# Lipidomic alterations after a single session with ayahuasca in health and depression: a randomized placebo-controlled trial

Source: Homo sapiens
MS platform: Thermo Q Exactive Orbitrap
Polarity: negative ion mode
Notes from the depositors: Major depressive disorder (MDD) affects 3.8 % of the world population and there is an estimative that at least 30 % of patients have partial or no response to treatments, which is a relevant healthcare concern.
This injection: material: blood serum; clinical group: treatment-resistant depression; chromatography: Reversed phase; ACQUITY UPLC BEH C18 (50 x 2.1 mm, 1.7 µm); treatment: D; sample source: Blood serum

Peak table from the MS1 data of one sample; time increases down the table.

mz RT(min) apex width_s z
112.002 8.95 1.5e5 9 -
199.134 8.95 1.5e5 11 -
459.262 8.95 1.5e5 6 -
375.166 8.95 1.3e5 8 -
465.035 8.96 4.0e5 5 -
217.014 8.96 3.6e5 15 -
563.276 8.96 3.2e5 20 -
855.592 8.96 2.3e5 19 -
479.306 8.96 2.0e5 22 -
203.029 8.96 1.8e5 15 -
162.020 8.96 1.6e5 30 -
140.972 8.96 1.6e5 32 -
549.295 8.96 1.6e5 12 -
358.946 8.96 1.4e5 4 -
446.261 8.96 1.4e5 4 -
224.023 8.96 1.4e5 25 -
283.191 8.96 1.2e5 3 -
465.568 8.98 3.6e5 17 -
519.349 8.98 2.1e5 22 -
287.045 8.98 1.9e5 6 -
647.512 8.98 1.6e5 8 -
387.203 8.98 1.6e5 6 -
131.071 8.98 1.5e5 20 -
363.042 8.98 1.3e5 9 -
693.247 8.99 3.6e5 33 -
887.565 8.99 2.5e5 7 -
565.267 8.99 2.5e5 17 -
621.261 8.99 2.5e5 4 -
141.012 8.99 2.2e5 14 -
839.574 8.99 2.0e5 9 -
517.280 8.99 1.5e5 4 -
141.092 8.99 1.5e5 7 -
602.310 9.00 4.6e5 61 -
465.361 9.00 4.0e5 47 -
625.287 9.00 2.4e5 7 -
176.981 9.00 1.9e5 17 -
187.134 9.00 1.8e5 11 -
366.270 9.00 1.8e5 7 -
201.077 9.00 1.7e5 18 -
256.946 9.00 1.5e5 7 -
200.174 9.00 1.5e5 7 -
299.187 9.00 1.4e5 7 -
467.230 9.00 1.0e5 5 -
137.027 9.01 4.3e5 26 -
125.097 9.01 2.1e5 26 -
241.145 9.01 1.9e5 15 -
294.179 9.01 1.4e5 9 -
454.292 9.02 3.8e5 17 -
643.356 9.02 1.5e5 7 -
353.342 9.02 1.3e5 7 -
141.011 9.04 3.4e5 22 -
544.231 9.04 3.3e5 13 -
466.577 9.04 2.0e5 11 -
327.180 9.04 1.9e5 9 -
157.051 9.04 1.9e5 15 -
888.569 9.04 1.8e5 4 -
283.155 9.04 1.8e5 12 -
394.981 9.04 1.6e5 16 -
403.233 9.04 1.5e5 5 -
449.099 9.04 1.4e5 5 -
318.995 9.05 2.4e5 25 -
508.481 9.05 2.4e5 16 -
354.014 9.05 1.6e5 12 -
202.997 9.05 1.5e5 13 -
371.170 9.05 1.4e5 4 -
466.041 9.06 2.0e5 35 -
301.166 9.06 1.7e5 9 -
306.027 9.06 1.1e5 4 -
603.307 9.07 2.0e5 27 -
532.287 9.07 1.9e5 25 -
434.861 9.07 1.8e5 15 -
487.209 9.07 1.8e5 11 -
264.946 9.07 1.8e5 44 -
442.980 9.07 1.5e5 19 -
457.245 9.07 1.3e5 9 -
465.582 9.08 4.0e5 11 -
466.337 9.08 3.1e5 9 -
378.059 9.08 1.9e5 22 -
345.156 9.08 1.8e5 25 -
621.262 9.08 1.6e5 9 -
283.192 9.08 1.6e5 19 -
229.108 9.08 1.3e5 41 -
301.011 9.08 1.2e5 7 -
465.042 9.09 4.6e5 14 -
547.296 9.09 4.4e5 14 1
217.013 9.09 3.6e5 23 -
433.316 9.09 2.3e5 16 -
393.171 9.09 1.1e5 6 -
216.918 9.11 1.8e5 31 -
331.140 9.11 1.7e5 15 -
140.972 9.11 1.6e5 41 -
699.470 9.11 1.5e5 7 -
255.949 9.11 1.4e5 8 -
155.108 9.11 1.2e5 23 -
793.568 9.12 2.0e5 11 -
364.985 9.12 1.8e5 7 -
486.311 9.12 1.3e5 12 -
698.329 9.13 1.7e5 35 -
625.287 9.13 1.7e5 7 -
747.331 9.13 1.3e5 7 -
